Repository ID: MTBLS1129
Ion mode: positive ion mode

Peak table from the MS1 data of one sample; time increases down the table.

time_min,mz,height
3.93,773.673,6.2e3
3.93,662.943,5.3e3
3.93,663.144,4.8e3
3.93,828.426,4.7e3
3.93,787.599,4.1e3
3.93,828.174,3.6e3
3.93,808.585,2.8e3
3.93,662.742,2.7e3
3.93,412.777,2.7e3
3.93,735.569,2.4e3
3.94,784.581,6.1e3
3.95,760.583,1.5e4
3.96,788.611,3.2e3
3.96,415.378,1.7e4
3.96,782.565,5.5e3
3.96,643.530,3.1e3
3.96,772.030,3.0e3
3.96,771.834,3.0e3
3.97,288.218,1.7e4
3.97,746.151,5.5e3
3.97,282.907,3.6e3
3.97,643.361,2.9e3
3.97,745.897,3.8e3
3.97,772.229,3.2e3
3.97,994.858,3.1e3
3.97,994.192,2.7e3
3.97,274.968,2.5e3
3.98,236.999,3.4e3
3.98,808.580,3.3e3
4.00,810.598,3.7e3
4.01,783.575,2.9e3
4.01,316.055,1.5e4
4.01,280.098,8.4e3
4.02,272.936,9.3e3
4.02,786.598,8.1e3
4.03,907.456,3.6e3
4.03,907.202,2.8e3
4.05,805.196,1.5e4
4.05,805.448,1.4e4
4.05,804.946,7.7e3
4.05,279.096,6.5e3
4.06,219.899,3.5e3
4.07,396.090,4.1e3
4.09,219.896,3.7e3
4.09,740.810,3.4e3
4.09,784.591,2.9e3
4.09,740.611,2.5e3
4.09,926.010,2.4e3
4.09,274.965,2.4e3
4.10,427.268,4.0e3
4.10,741.009,2.9e3
4.12,758.568,3.7e3
4.13,296.118,5.3e3
4.14,833.466,1.6e4
4.14,299.110,9.4e3
4.14,833.216,9.1e3
4.17,375.235,4.3e3
4.17,219.899,4.0e3
4.19,272.933,9.3e3
4.20,213.145,4.3e3
4.20,861.989,8.4e3
4.21,861.738,8.9e3
4.21,471.183,8.1e3
4.21,861.486,4.3e3
4.22,261.110,9.0e3
4.23,272.936,8.4e3
4.23,226.182,4.3e3
4.23,357.136,4.1e3
4.23,266.174,3.4e3
4.23,830.213,3.7e3
4.24,829.957,3.7e3
4.25,307.181,8.3e3
4.26,314.134,6.1e3
4.27,219.896,3.9e3
4.27,290.073,1.1e4
4.27,356.078,3.3e3
4.28,479.141,1.9e4
4.28,231.907,5.9e3
4.28,292.073,5.1e3
4.28,439.161,4.3e3
4.30,202.215,1.0e4
4.31,858.235,4.1e3
4.31,858.486,3.3e3
4.31,245.135,5.5e3
4.35,199.182,1.7e4
4.35,272.936,8.9e3
4.35,262.236,6.6e3
4.36,314.233,2.5e3
4.39,282.903,4.0e3
4.39,245.917,2.4e3
4.39,245.138,1.0e4
4.39,163.074,4.5e3
4.39,323.081,3.5e3
4.39,226.215,3.3e3
4.40,245.135,9.8e3
4.40,246.151,7.2e3
4.40,244.229,3.0e3
4.40,177.953,2.6e3
4.41,216.095,3.1e3
4.42,320.081,4.8e3
